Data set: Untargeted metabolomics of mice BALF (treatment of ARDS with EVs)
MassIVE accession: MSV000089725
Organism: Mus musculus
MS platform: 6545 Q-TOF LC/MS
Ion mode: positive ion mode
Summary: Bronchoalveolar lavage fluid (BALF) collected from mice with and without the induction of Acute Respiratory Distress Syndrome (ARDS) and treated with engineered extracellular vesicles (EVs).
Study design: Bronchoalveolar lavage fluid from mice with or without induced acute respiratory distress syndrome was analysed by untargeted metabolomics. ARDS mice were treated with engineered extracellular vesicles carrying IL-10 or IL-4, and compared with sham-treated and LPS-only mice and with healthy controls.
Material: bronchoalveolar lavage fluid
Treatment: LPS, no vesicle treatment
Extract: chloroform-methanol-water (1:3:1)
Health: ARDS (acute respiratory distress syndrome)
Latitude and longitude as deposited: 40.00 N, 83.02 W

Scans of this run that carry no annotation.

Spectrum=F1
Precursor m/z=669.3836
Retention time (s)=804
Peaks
282.2052 0.15
283.2097 0.10
361.2178 0.04
363.9711 0.06
409.1655 0.82
410.1671 1.00
411.1674 0.10
516.3186 0.07
622.2392 0.06
650.9529 0.08
653.9010 0.09
658.3305 0.16
663.9442 0.09
667.0472 0.16
667.3848 0.16
667.4957 0.04
667.7186 0.16
669.3811 0.97

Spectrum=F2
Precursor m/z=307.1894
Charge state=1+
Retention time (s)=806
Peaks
71.0835 0.04
80.0496 0.20
123.0800 0.11
137.0583 0.09
149.0633 0.05
178.9845 0.08
184.9894 0.07
206.9739 0.05
209.1200 0.04
214.9145 0.05
252.1439 0.12
253.1537 0.04
256.9323 0.04
257.0031 0.04
258.0367 0.04
261.0929 0.04
274.9879 0.05
307.1911 1.00

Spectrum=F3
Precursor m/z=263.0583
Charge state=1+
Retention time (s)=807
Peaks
79.0015 0.40
84.9593 1.00
86.0607 0.28
107.0850 0.53
108.0394 0.06
129.0636 0.13
140.9865 0.20
156.8889 0.40
167.0868 0.34
170.9894 0.25
180.8943 0.32
193.0507 0.06
198.9402 0.44
198.9596 0.42
216.8538 0.23
216.8837 0.04
216.9968 0.31
230.9489 0.21

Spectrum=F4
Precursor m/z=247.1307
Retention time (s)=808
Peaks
57.0699 0.04
163.1453 0.04
182.9614 0.01
189.0547 0.15
196.9297 0.01
196.9693 0.01
211.0033 0.04
214.9190 0.14
214.9932 0.02
215.0357 0.04
215.0517 0.02
215.0956 0.05
220.2598 0.02
222.9854 0.01
228.9268 0.03
229.0296 0.01
231.1322 0.04
247.1310 1.00

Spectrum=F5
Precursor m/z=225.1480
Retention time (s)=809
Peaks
97.0607 0.01
100.1099 0.02
109.0997 0.04
143.1017 0.04
188.9320 0.03
192.9398 0.08
195.9942 0.01
206.9425 0.02
215.9240 0.03
225.1497 1.00

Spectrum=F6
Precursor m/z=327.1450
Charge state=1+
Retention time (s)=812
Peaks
77.0145 0.14
98.9848 1.00
174.9935 0.04
190.9406 0.09
210.1494 0.07
211.1292 0.04
225.0772 0.11
235.0959 0.05
263.1521 0.04
264.9201 0.06
276.9606 0.08
281.1449 0.12
283.0507 0.06
285.1393 0.07
295.1504 0.06
295.2085 0.05
309.2002 0.06
327.1423 0.91

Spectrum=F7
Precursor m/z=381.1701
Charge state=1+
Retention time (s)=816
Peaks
93.0692 0.05
109.1010 0.07
137.0967 0.06
189.1284 0.14
196.1368 0.12
210.9728 0.09
276.2023 0.05
287.0086 0.06
310.9769 0.07
317.1648 0.09
317.2525 0.04
322.8790 0.10
323.1774 0.16
348.8942 0.11
348.9674 0.06
349.1370 0.06
349.1942 0.08
381.1697 1.00

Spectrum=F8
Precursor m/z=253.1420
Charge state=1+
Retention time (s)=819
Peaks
84.9610 0.25
85.0984 0.25
144.9372 0.43
169.0815 0.24
169.1222 0.25
174.9487 0.38
189.0631 0.17
196.1806 0.30
201.0424 0.15
202.9603 0.86
202.9806 0.47
203.0396 0.78
216.9400 0.72
217.0839 0.64
217.8870 1.00
221.1038 0.27
225.1516 0.28
235.1197 0.60

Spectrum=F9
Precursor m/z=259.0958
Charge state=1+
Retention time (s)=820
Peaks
84.9601 1.00
85.0272 0.16
95.0819 0.14
125.0965 0.31
167.0742 0.17
169.0250 0.27
182.9114 0.20
190.9399 0.13
194.9077 0.43
194.9658 0.23
197.0276 0.13
201.9158 0.43
208.9440 0.12
210.0929 0.18
227.0932 0.18
237.1670 0.23
240.9904 0.44
245.9666 0.15

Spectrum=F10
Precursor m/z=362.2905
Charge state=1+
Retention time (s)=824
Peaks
88.0759 0.02
114.0718 0.02
190.1047 0.01
232.1914 0.01
256.2619 0.08
274.2731 0.01
280.8733 0.01
282.2624 0.34
283.2632 0.01
300.2734 0.11
301.2766 0.03
314.2038 0.02
318.2802 0.05
319.9356 0.01
326.0325 0.02
326.2782 0.01
344.2773 0.07
362.2905 1.00

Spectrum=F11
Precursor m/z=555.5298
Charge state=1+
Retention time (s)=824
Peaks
256.2656 0.11
281.2629 0.07
282.2620 1.00
555.5300 0.98

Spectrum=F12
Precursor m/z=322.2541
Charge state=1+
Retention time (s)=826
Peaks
95.0503 0.11
95.0736 0.01
197.0751 0.05
203.0053 0.11
216.8993 0.02
231.0328 0.04
232.0890 0.06
240.8921 0.12
256.9212 0.06
277.0785 0.10
281.2573 0.04
290.1912 0.02
291.1002 0.01
302.9429 0.02
303.9340 0.05
304.2748 0.04
304.9240 0.02
322.2534 1.00

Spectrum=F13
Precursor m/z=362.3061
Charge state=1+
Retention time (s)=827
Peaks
57.0684 0.11
88.0745 0.06
201.0533 0.06
256.2630 1.00
257.2600 0.09
265.8595 0.03
274.2697 0.07
274.8770 0.04
282.2603 0.52
283.2669 0.04
298.8749 0.10
300.2779 0.70
300.9233 0.03
318.3001 0.15
326.2892 0.32
344.2379 0.11
344.2971 0.72
345.2966 0.05

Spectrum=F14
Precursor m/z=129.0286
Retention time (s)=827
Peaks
56.9438 0.05
57.0180 0.03
79.0134 0.02
84.9607 0.05
97.0038 0.32
100.9315 0.10
109.0243 0.08
129.0311 1.00

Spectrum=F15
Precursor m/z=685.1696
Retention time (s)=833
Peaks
298.2047 0.01
480.7888 0.04
543.1549 0.01
616.1786 0.01
639.1597 0.12
646.0244 0.01
652.9767 0.01
665.9630 0.04
667.7292 0.01
679.9290 0.02
681.3453 0.04
682.1503 0.04
682.2471 0.04
682.3253 0.01
685.1689 1.00

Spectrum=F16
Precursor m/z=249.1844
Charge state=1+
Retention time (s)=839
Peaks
57.0722 0.20
86.9537 0.08
123.0456 0.36
135.8219 0.06
181.2215 0.06
184.9124 0.16
198.9832 0.22
199.0037 0.03
204.9047 0.16
212.9169 0.34
233.1300 0.20
249.1857 1.00

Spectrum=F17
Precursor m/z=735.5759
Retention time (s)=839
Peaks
88.0490 0.03
134.0884 0.01
184.0728 0.03
185.0783 0.02
232.1288 0.03
442.2755 0.01
459.1999 0.01
506.5603 0.05
694.9901 0.03
722.8186 0.02
726.7217 0.02
727.1752 0.01
728.3392 0.05
728.4516 0.01
732.8602 0.05
732.9302 0.05
733.0191 0.01
735.5759 1.00

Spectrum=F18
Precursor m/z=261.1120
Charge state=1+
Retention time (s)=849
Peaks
70.9813 0.33
84.9583 0.26
101.0114 0.19
121.1023 0.20
139.0045 0.12
171.0757 0.18
176.0993 0.27
196.0436 0.38
196.9406 0.33
210.9275 0.23
210.9493 0.36
216.9223 0.12
220.0734 0.28
225.1561 0.11
228.9875 0.39
229.0354 0.15
232.1337 0.44
261.1090 1.00

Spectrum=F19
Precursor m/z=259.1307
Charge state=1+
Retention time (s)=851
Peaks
58.0725 0.44
84.9588 0.71
107.0821 0.36
119.0883 0.41
140.1181 0.27
155.0827 0.34
181.0373 0.50
186.9023 0.70
190.9439 0.40
194.8576 0.27
197.0271 0.70
212.9232 1.00
212.9525 0.41
214.9186 0.29
214.9743 0.61
226.9943 0.29
227.0383 0.52
241.2330 0.36

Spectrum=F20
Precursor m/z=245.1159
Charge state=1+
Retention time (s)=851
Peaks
59.0679 1.00
74.9280 0.30
84.9562 0.29
86.0962 0.30
109.0322 0.18
132.9552 0.99
133.0230 0.36
136.9145 0.51
151.0826 0.47
151.9429 0.41
157.0230 0.16
180.9893 0.39
183.0116 0.67
195.0857 0.22
196.9494 0.60
197.0262 0.35
212.9406 0.20
245.1153 0.69

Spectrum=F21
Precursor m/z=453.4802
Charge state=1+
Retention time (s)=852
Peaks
67.0155 0.04
73.0279 0.09
98.1044 0.06
124.0789 0.04
131.0735 0.05
133.0856 0.14
175.0414 0.05
186.2210 0.07
214.2542 0.17
218.9741 0.08
242.2856 0.08
295.1022 0.04
301.0885 0.06
351.1655 0.09
369.0491 0.05
407.2290 0.05
426.1567 0.04
453.4794 1.00

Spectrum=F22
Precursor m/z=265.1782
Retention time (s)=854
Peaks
88.9803 0.02
199.1258 0.03
209.1894 0.02
215.0922 0.03
215.9032 0.03
218.9982 0.04
221.0135 0.03
233.0308 0.08
233.0717 0.03
233.9217 0.03
240.8873 0.04
241.9467 0.05
243.1541 0.09
246.8931 0.06
246.9960 0.03
247.0815 0.03
248.1303 0.04
265.1777 1.00

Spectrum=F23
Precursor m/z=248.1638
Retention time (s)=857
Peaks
150.9505 0.08
156.8921 0.14
160.9337 0.05
193.9952 0.04
215.9309 0.11
216.0559 0.08
216.9295 0.08
216.9586 0.14
216.9885 0.01
248.1637 1.00

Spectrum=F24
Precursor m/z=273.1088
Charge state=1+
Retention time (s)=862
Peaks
95.0843 0.37
114.9694 1.00
119.0847 0.47
128.9624 0.22
136.9308 0.30
167.0504 0.30
168.8681 0.21
173.0643 0.11
177.1649 0.38
184.8614 0.27
188.9285 0.35
194.0772 0.37
195.0682 0.24
208.9292 0.39
208.9528 0.29
211.1666 0.25
213.0730 0.22
273.1117 0.58

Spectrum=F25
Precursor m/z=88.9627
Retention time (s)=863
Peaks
56.9442 1.00
59.0076 0.39
81.9899 0.93
82.0156 0.07
82.0379 0.07
86.9494 0.42

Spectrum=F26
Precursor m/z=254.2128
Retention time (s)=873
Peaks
95.0842 0.04
135.0981 0.07
153.8512 0.01
165.1203 0.04
166.0900 0.10
191.1797 0.13
219.1723 0.02
222.9344 0.10
224.1332 0.01
237.1858 0.02
254.2142 1.00

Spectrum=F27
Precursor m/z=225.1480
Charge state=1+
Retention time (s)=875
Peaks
69.0703 0.35
86.9454 0.42
90.9746 0.36
93.0726 0.46
95.0815 0.51
109.0996 0.81
119.0484 0.10
123.1163 0.26
127.0736 0.46
149.9194 0.83
150.1381 0.48
155.0734 0.24
160.9015 1.00
179.0386 0.26
188.9743 0.10
192.9506 0.18
197.0951 0.63
225.1451 0.36

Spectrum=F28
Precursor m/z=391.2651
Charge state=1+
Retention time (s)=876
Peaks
71.0838 0.15
101.0587 0.11
113.0934 0.04
146.9852 0.03
147.1134 0.02
149.0229 0.47
149.0996 0.02
189.0513 0.02
268.9575 0.07
277.7067 0.02
295.1502 0.03
304.8512 0.02
319.1917 0.03
322.9445 0.02
326.8940 0.02
327.2236 0.03
339.1584 0.05
391.2619 1.00

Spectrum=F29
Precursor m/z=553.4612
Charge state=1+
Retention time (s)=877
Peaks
89.0608 0.10
90.9769 0.07
102.0678 0.13
131.0631 0.08
155.1004 0.05
188.1026 0.08
190.1225 0.07
219.1272 0.06
227.0860 0.05
266.1675 0.07
281.0936 0.05
304.1174 0.06
336.9392 0.06
341.0123 0.05
506.9745 0.06
526.2972 0.08
540.2924 0.05
553.4590 1.00

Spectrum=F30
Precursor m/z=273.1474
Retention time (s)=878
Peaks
90.9753 0.07
141.1255 0.03
240.9090 0.09
240.9519 0.08
240.9890 0.01
241.0653 0.17
241.1291 0.01
241.9195 0.04
242.0183 0.08
254.9062 0.08
254.9411 0.04
255.1361 0.01
255.2157 0.08
256.1617 0.03
257.1061 0.09
273.1492 1.00

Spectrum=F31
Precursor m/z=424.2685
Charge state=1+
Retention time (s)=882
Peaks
59.9916 0.07
60.0825 0.11
69.0681 0.08
80.0511 0.07
89.0601 0.10
116.0521 0.29
122.9382 0.05
130.0413 0.08
164.0202 1.00
165.0168 0.05
169.1587 0.05
298.1782 0.07
325.9699 0.06
369.2135 0.07
370.2055 0.04
371.2213 0.05
375.3045 0.06
424.2727 0.06

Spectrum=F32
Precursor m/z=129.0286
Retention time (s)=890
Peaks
56.9391 0.01
69.0674 0.03
69.1034 0.01
79.0131 0.01
97.0048 0.19
100.9332 0.04
100.9945 0.01
101.0076 0.04
109.0243 0.05
111.1169 0.03
116.9835 0.02
118.9669 0.06
129.0309 1.00

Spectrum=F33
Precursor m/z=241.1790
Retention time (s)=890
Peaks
77.8713 0.01
163.1428 0.01
208.8780 0.01
208.9799 0.03
209.1008 0.01
209.1176 0.02
209.9516 0.02
209.9844 0.01
222.9130 0.02
223.8338 0.01
241.1794 1.00

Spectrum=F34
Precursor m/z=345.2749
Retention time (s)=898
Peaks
226.2174 0.02
280.0902 0.01
282.0505 0.03
290.8794 0.02
309.2440 0.03
312.9197 0.02
313.0610 0.01
313.1578 0.05
313.1814 0.05
313.9897 0.01
315.0067 0.01
325.9607 0.04
327.1788 0.01
327.2183 0.01
327.2452 0.02
331.2212 0.01
343.6592 0.01
345.2757 1.00

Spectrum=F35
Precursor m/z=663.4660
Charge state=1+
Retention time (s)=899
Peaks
57.0689 0.12
99.1153 0.05
105.0343 0.05
135.0804 0.09
184.1200 0.05
230.0760 0.05
251.0498 0.06
307.0956 0.05
315.1982 0.09
335.2065 0.04
439.2075 0.11
455.2767 0.05
495.2695 0.57
551.3272 1.00
569.2251 0.05
607.3935 0.57
608.3977 0.10
644.1992 0.05

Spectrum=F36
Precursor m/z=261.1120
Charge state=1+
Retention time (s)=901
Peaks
80.0482 0.35
84.9569 0.13
109.0978 0.48
110.1041 0.08
111.1190 0.10
131.0138 0.07
135.0818 0.16
156.1587 0.06
170.9529 0.05
194.9316 0.21
197.0848 0.24
200.9941 0.21
213.0198 0.23
214.2168 0.40
217.0848 0.29
224.9001 0.12
243.0945 0.08
261.1114 1.00

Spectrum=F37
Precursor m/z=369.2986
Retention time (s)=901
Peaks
97.0626 0.05
176.9950 0.01
252.2710 0.01
311.2269 0.03
319.0227 0.01
319.0412 0.02
320.0329 0.05
321.0052 0.01
321.0311 0.02
323.0692 0.02
336.8520 0.02
336.8901 0.02
337.1067 0.01
337.8906 0.03
337.9383 0.02
351.1287 0.02
352.6548 0.04
369.2986 1.00

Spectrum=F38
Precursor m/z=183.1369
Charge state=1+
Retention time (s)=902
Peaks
58.0754 0.38
69.0694 0.43
81.0682 0.23
95.0476 0.77
97.0632 0.20
105.0316 0.37
107.0844 0.81
108.9639 0.23
109.1000 0.13
114.9180 0.16
119.0156 0.07
124.9972 0.16
125.0059 0.04
136.9298 0.19
137.0608 1.00
147.0618 0.36
183.1399 0.12

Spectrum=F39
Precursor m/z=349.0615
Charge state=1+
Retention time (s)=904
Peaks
71.0835 0.21
82.0730 0.44
95.0864 0.30
101.0581 0.21
145.1035 0.19
267.1193 0.25
270.8895 0.22
274.8880 0.34
276.7209 0.26
285.1688 0.17
287.1282 0.18
295.0948 0.24
298.8854 0.16
299.8659 0.20
310.9366 0.29
317.1645 0.20
325.0837 0.25
349.0590 1.00

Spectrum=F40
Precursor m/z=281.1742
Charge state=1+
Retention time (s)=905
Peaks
57.0679 0.66
82.9428 0.19
84.9581 0.54
85.0009 0.02
109.1005 0.32
121.1060 0.17
137.0985 0.65
137.1617 0.04
141.0388 0.08
157.1001 0.35
176.9909 0.46
219.2136 0.49
235.1662 0.32
250.1813 0.12
281.1761 1.00

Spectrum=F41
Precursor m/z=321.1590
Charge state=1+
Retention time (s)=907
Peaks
102.0991 0.08
108.0724 0.27
111.1174 0.08
112.1215 0.08
114.9699 0.09
130.9980 0.09
136.1221 0.08
151.0723 0.15
162.9169 0.14
170.9435 0.09
189.0418 0.06
253.9394 0.06
257.1154 0.06
271.9357 0.17
272.2849 0.05
288.9151 0.09
298.7136 0.12
321.1594 1.00

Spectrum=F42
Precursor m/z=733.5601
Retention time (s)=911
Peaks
74.0674 0.02
184.0729 0.03
185.0746 0.01
185.9203 0.01
475.4489 0.01
663.4680 0.01
702.5081 0.01
717.7540 0.02
724.9548 0.01
730.0269 0.01
730.3196 0.01
733.5598 1.00

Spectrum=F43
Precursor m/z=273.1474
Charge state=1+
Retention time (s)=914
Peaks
51.9383 0.15
84.9589 0.56
88.9743 0.21
142.0333 1.00
164.8752 0.28
164.8891 0.07
166.9455 0.20
170.9941 0.61
197.0275 0.61
200.8864 0.18
211.9227 0.13
215.0860 0.18
241.1618 0.36
242.9796 0.68
254.9044 0.09
255.1325 0.43
255.1709 0.04
255.9247 0.28

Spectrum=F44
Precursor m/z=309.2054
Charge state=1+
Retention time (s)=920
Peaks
67.0548 0.03
124.0761 0.08
138.9877 0.05
153.0134 0.07
155.1427 0.02
175.9510 0.01
183.0125 0.14
193.1551 0.06
212.9257 0.06
216.9971 0.04
244.8781 0.05
246.1083 0.03
277.1075 0.03
291.1622 0.01
291.1867 0.14
292.0520 0.03
292.1414 0.03
309.2066 1.00

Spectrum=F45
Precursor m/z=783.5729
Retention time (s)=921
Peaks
91.0547 0.03
317.1566 0.06
406.7500 0.15
505.3460 0.03
555.5018 0.04
635.4173 0.15
635.5338 0.03
725.1448 0.03
737.8208 0.04
737.9926 0.03
746.4307 0.03
751.0566 0.04
760.7559 0.03
761.2785 0.04
761.5707 0.05
763.7222 0.03
768.9285 0.15
783.5703 1.00

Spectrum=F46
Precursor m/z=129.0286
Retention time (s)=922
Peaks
61.0255 0.02
68.9800 0.02
83.0880 0.05
85.0134 0.06
97.0051 0.11
97.0228 0.05
100.8497 0.01
100.9321 0.11
109.0236 0.03
115.0115 0.04
129.0306 1.00

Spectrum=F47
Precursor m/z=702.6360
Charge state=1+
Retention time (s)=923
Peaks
91.0555 0.05
92.0560 0.02
332.3336 1.00
333.3352 0.89
334.3373 0.13

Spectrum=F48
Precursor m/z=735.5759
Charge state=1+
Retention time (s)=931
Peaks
184.0748 1.00
185.0766 0.17
735.5767 0.11

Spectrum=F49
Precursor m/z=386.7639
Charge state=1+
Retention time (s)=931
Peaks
71.0871 0.03
83.0871 0.03
86.0965 0.39
96.0910 0.05
97.0442 0.02
105.0728 0.03
109.1008 0.02
125.0008 0.05
125.0608 0.02
135.0502 0.03
166.0661 0.03
214.9189 0.04
222.0192 0.03
259.1501 0.02
295.1970 1.00
296.1974 0.09
334.2342 0.05

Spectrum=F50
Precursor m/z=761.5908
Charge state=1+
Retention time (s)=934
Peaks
86.0972 0.03
104.1056 0.03
184.0741 1.00
185.0758 0.18
761.5920 0.11

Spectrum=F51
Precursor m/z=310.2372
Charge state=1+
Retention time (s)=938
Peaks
70.0713 0.07
83.0831 0.04
98.9850 0.07
245.8358 0.02
256.8972 0.11
256.9790 0.12
279.1083 0.02
279.1905 0.08
291.1760 0.06
292.1995 0.12
310.2343 1.00

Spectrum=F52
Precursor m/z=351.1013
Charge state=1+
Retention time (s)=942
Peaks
89.0595 0.51
99.0418 0.14
151.1136 0.75
185.0768 0.17
215.8384 0.14
223.0900 0.83
253.1089 0.20
254.8685 0.61
256.9377 0.40
256.9953 0.70
263.1934 0.68
286.8956 0.67
301.1978 0.67
319.1923 0.88
319.2261 1.00
325.0421 0.30
333.0808 0.58
333.2038 0.65

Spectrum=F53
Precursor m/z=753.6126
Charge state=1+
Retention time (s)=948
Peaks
86.0965 0.14
146.9826 0.23
166.0659 0.05
301.1416 1.00
302.1466 0.07
447.2573 0.04
475.4592 0.26
476.3217 0.05
476.4640 0.03
478.3284 0.24
479.3228 0.02
497.7874 0.03
542.4922 0.03
549.4874 0.09
552.5035 0.05
571.4713 0.29
625.4157 0.04
695.4617 0.33

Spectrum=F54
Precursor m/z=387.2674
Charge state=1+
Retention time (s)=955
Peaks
86.0969 0.19
125.0027 0.06
129.0557 0.02
153.1068 0.02
181.0262 0.04
259.1412 0.05
295.1943 1.00
296.1998 0.16

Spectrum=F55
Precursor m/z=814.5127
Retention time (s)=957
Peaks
515.1461 0.01
609.7115 0.02
618.9839 0.02
653.4950 0.02
697.4804 0.01
718.4811 0.02
756.5554 0.04
783.0662 0.01
796.7191 0.01
814.5139 1.00

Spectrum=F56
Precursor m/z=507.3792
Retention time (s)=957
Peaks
211.1252 0.03
257.1104 0.01
277.1729 0.05
313.3075 0.02
433.6539 0.07
441.6623 0.01
442.0850 0.01
475.2419 0.06
475.5819 0.02
476.1376 0.02
476.2461 0.03
476.2693 0.01
477.2562 0.04
497.7619 0.02
500.0359 0.02
507.3788 1.00

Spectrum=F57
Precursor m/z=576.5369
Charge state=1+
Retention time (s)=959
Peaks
57.0685 0.69
67.0145 0.66
73.0283 0.84
209.1137 0.56
223.1049 0.47
242.2886 0.71
251.1123 0.77
261.1386 0.66
277.0862 0.46
292.0811 0.50
301.1446 0.79
321.1197 0.91
480.5508 0.45
499.0982 0.63
512.4051 0.60
530.3506 1.00
531.2593 0.68
570.2058 0.56

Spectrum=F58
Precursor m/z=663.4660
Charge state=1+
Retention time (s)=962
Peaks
57.0683 0.04
167.1068 0.04
199.1157 0.02
209.0739 0.03
357.2638 0.03
399.2617 0.03
411.2596 0.03
439.2087 0.11
469.6689 0.03
495.2683 0.66
496.2724 0.03
497.3827 0.03
551.3321 1.00
552.3223 0.05
568.1220 0.04
603.2987 0.03
607.3925 0.46
608.4086 0.03

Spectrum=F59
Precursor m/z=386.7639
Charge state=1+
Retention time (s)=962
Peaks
57.0686 0.04
60.0801 0.02
67.0543 0.03
86.0958 0.23
97.0632 0.02
163.0178 0.05
181.0278 0.06
193.1207 0.04
283.2600 0.02
293.1791 0.06
294.1826 0.06
295.1960 1.00
295.2698 0.04
296.2001 0.15
308.1629 0.03
336.2013 0.02

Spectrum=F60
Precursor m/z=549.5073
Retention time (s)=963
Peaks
163.1109 0.02
168.0740 0.03
360.3331 0.01
419.3327 0.01
420.3625 0.01
443.4816 0.01
475.4135 0.05
476.4171 0.25
477.2402 0.01
477.3365 0.01
477.4325 0.01
478.3545 0.01
516.9381 0.01
531.6666 0.01
532.4785 0.06
541.3558 0.01
547.4390 0.01
549.5041 1.00

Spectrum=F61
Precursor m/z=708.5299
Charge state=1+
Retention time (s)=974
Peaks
74.0956 0.03
184.0745 1.00
185.0776 0.35
186.0780 0.18
245.1424 0.03
340.0045 0.02
495.2723 0.03
551.3290 0.08
607.3931 0.20
663.4567 0.13
664.4632 0.02
691.3118 0.02

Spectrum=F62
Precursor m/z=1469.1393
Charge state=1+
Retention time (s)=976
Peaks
104.1094 0.02
184.0739 0.70
185.0764 0.05
198.0910 0.02
706.5402 0.02
733.5635 0.03
734.5710 0.36
735.5721 0.44
736.5734 0.05
748.5798 0.03
749.5867 0.04
762.5913 0.02
916.6276 0.02
994.0030 0.01
1469.1375 1.00

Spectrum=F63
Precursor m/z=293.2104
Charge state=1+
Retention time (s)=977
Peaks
69.0700 0.58
80.0476 0.25
101.0356 1.00
129.1307 0.11
137.0963 0.51
149.0232 0.24
153.0895 0.49
163.1472 0.16
166.1671 0.92
187.2028 0.15
219.0654 0.45
229.1879 0.17
231.1333 0.21
233.1522 0.27

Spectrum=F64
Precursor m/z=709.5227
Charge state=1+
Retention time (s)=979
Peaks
57.0685 0.13
87.0411 0.15
175.1144 0.11
184.0738 1.00
185.0784 0.38
186.0798 0.57
451.3784 0.14
476.3145 0.18
478.3400 0.18
495.2676 0.24
496.2669 0.12
551.3242 0.09
552.3345 0.44
607.3976 0.26
608.3957 0.49
664.4597 0.64
665.4629 0.10
709.5200 0.18

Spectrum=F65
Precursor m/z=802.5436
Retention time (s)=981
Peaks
551.5018 0.01
563.4665 0.01
604.8011 0.01
743.4589 0.01
756.5567 0.03
756.7896 0.01
791.9753 0.01
793.1135 0.02
802.5433 1.00

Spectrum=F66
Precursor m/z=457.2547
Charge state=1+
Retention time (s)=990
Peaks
67.0043 0.06
81.0190 0.99
94.0247 0.12
95.0375 0.07
150.0887 0.14
164.1062 0.20
165.1124 0.06
178.1221 0.08
192.1356 0.14
221.1754 1.00
236.1643 0.34
260.0754 0.10
285.1396 0.23
318.0417 0.06
351.9853 0.04
427.2394 0.04
439.2915 0.13
457.2546 0.38

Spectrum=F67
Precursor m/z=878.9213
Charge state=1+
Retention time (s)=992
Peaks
64.9768 0.04
86.0938 0.10
184.0707 0.05
186.2200 0.04
195.1118 0.04
242.2867 0.04
397.4178 0.06
425.4477 0.70
426.4519 0.48
450.2987 0.04
453.4780 1.00
454.4821 0.81
482.5169 0.04
570.7750 0.05
577.5201 0.04
684.0196 0.06
757.5408 0.07
810.5851 0.06

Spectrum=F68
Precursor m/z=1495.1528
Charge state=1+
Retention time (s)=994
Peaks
60.0795 0.03
184.0741 0.81
184.1433 0.04
185.0770 0.13
198.0904 0.11
237.1312 0.03
734.5699 0.25
735.5706 0.22
749.5865 0.02
754.5322 0.03
756.5549 0.08
760.5878 0.30
761.5920 0.20
761.6577 0.03
762.5972 0.03
775.6021 0.03
871.5115 0.03
1495.1504 1.00

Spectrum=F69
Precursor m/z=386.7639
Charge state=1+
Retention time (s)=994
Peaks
58.0752 0.04
86.0961 0.22
125.0005 0.03
163.0179 0.07
165.0926 0.04
181.0284 0.04
231.1315 0.02
240.0950 0.02
293.1770 0.12
295.1953 1.00
296.1993 0.18
299.1648 0.04
311.3174 0.03
341.1249 0.03

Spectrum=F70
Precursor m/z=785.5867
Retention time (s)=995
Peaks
98.9824 0.02
124.9987 0.03
146.9817 0.05
184.0688 0.07
361.2840 0.01
414.4810 0.01
729.4355 0.01
739.1930 0.02
752.4970 0.01
757.5579 0.01
759.5582 0.01
768.2820 0.02
768.3276 0.01
777.5673 0.01
779.0960 0.03
785.5881 1.00

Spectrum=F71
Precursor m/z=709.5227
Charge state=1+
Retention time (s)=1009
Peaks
140.0954 0.09
177.1144 0.09
184.0757 1.00
185.0769 0.43
186.0784 0.34
218.9406 0.08
327.9629 0.09
344.3472 0.12
496.2679 0.23
551.3288 0.20
552.3356 0.20
607.3930 0.17
608.3942 0.29
609.3911 0.08
621.7559 0.14
664.4587 0.70
677.4568 0.11
709.5150 0.22

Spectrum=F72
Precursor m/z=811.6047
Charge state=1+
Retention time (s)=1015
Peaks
71.0738 0.02
85.1012 0.03
86.0962 0.07
125.0020 0.02
155.1785 0.02
184.0740 1.00
185.0754 0.15
369.1668 0.02
478.3322 0.03
479.3340 0.02
578.3226 0.02
627.5284 0.03
811.6090 0.10

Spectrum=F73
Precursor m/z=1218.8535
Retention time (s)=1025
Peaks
184.0712 0.01
734.5696 0.39
735.5760 0.02
1218.8533 1.00

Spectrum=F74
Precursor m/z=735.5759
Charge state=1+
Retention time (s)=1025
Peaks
86.0952 0.02
184.0742 1.00
184.1281 0.05
185.0773 0.12
735.5748 0.13
